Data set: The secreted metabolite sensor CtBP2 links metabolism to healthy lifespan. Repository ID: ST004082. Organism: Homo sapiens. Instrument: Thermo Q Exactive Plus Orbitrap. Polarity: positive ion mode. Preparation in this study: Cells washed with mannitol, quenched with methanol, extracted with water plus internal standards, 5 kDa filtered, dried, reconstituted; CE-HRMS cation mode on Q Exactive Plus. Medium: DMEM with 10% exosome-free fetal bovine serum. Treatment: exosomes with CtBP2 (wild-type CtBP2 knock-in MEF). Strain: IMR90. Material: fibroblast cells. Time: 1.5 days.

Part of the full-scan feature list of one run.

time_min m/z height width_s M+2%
7.26 319.258 8.7e4 4 -
7.26 102.091 5.1e4 3 -
7.26 85.064 3.8e4 2 -
7.26 205.118 3.4e4 3 -
7.26 195.847 3.1e4 3 -
7.26 208.825 3.0e4 3 -
7.26 439.328 2.7e4 4 -
7.26 111.011 1.8e4 43 -
7.26 202.488 1.7e4 3 -
7.26 77.023 1.5e4 43 -
7.26 163.976 1.5e4 3 -
7.27 132.958 3.9e4 5 -
7.27 329.162 2.9e4 6 -
7.27 119.019 1.8e4 5 -
7.27 104.963 1.2e4 4 -
7.27 200.164 1.2e4 5 -
7.28 74.060 2.0e4 45 -
7.28 323.144 1.9e4 3 -
7.29 329.642 3.5e4 3 -
7.29 69.113 2.7e4 2 -
7.30 181.987 3.4e4 31 -
7.30 204.123 1.7e4 8 -
7.30 506.757 1.2e4 4 -
7.32 309.165 2.5e4 3 -
7.32 644.010 1.2e4 19 -
7.33 118.086 1.0e5 5 -
7.33 330.134 2.9e4 3 -
7.33 337.643 1.6e4 3 -
7.34 659.984 8.4e4 6 8
7.34 137.029 2.5e4 12 -
7.34 201.112 1.4e4 43 -
7.35 631.614 2.1e4 4 -
7.35 141.091 1.2e4 4 -
7.35 301.623 1.3e5 3 -
7.35 69.113 4.2e4 16 -
7.35 631.363 2.1e4 3 -
7.36 187.107 8.6e4 4 -
7.37 175.107 4.5e4 3 -
7.37 189.087 2.4e4 3 -
7.37 286.090 1.6e4 5 -
7.38 194.102 7.9e4 3 4
7.38 190.082 6.9e4 3 -
7.38 315.676 1.4e4 4 -
7.39 228.098 5.9e4 3 -
7.39 112.050 2.5e4 3 -
7.39 455.188 1.4e4 2 -
7.39 101.060 1.4e4 32 -
7.39 502.512 1.2e4 4 -
7.40 502.261 1.6e4 4 -
7.41 213.123 4.2e4 11 -
7.41 289.212 1.4e5 3 -
7.41 673.276 2.1e4 3 -
7.41 356.665 1.2e4 3 -
7.42 323.181 4.5e4 3 -
7.42 146.068 3.2e4 3 -
7.42 216.195 2.6e4 3 -
7.42 215.128 2.0e4 34 -
7.42 292.127 1.7e4 3 -
7.42 123.066 1.6e4 3 -
7.42 279.193 1.2e4 3 -
7.43 216.159 1.5e4 4 -
7.44 330.134 1.5e5 3 -
7.44 659.261 1.4e4 3 -
7.45 255.097 3.5e4 4 -
7.45 228.196 1.3e4 3 -
7.46 180.979 1.2e4 31 -
7.47 229.191 1.5e5 3 -
7.47 190.082 7.8e4 3 -
7.47 186.112 1.5e4 3 -
7.47 177.087 1.5e5 7 -
7.47 229.154 2.0e4 4 -
7.47 157.086 1.3e4 32 -
7.47 203.139 1.2e4 4 -
7.47 337.171 1.2e4 3 -
7.48 141.091 1.6e4 11 -
7.48 354.152 1.4e4 4 -
7.49 332.692 3.6e4 3 -
7.50 351.200 2.5e4 3 -
7.50 340.197 1.2e4 4 -
7.52 167.013 3.3e4 42 -
7.52 222.170 1.3e4 32 -
7.52 364.663 1.2e4 4 -
7.53 386.713 1.5e5 3 -
7.53 667.086 1.3e4 16 -
7.54 522.220 5.4e4 4 -
7.54 301.248 1.7e4 3 -
7.54 189.087 1.2e4 11 -
7.55 244.110 1.0e5 2 -
7.55 219.134 1.3e4 3 -
7.56 378.168 3.3e4 4 -
7.56 278.105 2.1e4 3 -
7.56 264.090 1.3e4 3 -
7.57 132.077 1.2e5 6 -
7.57 115.578 5.3e4 2 -
7.57 145.049 4.0e4 2 -
7.57 85.028 1.6e4 2 -
7.57 487.178 1.3e4 2 -
7.58 112.050 1.7e4 3 -
7.58 230.211 1.4e4 3 -
7.59 381.200 6.6e4 3 -
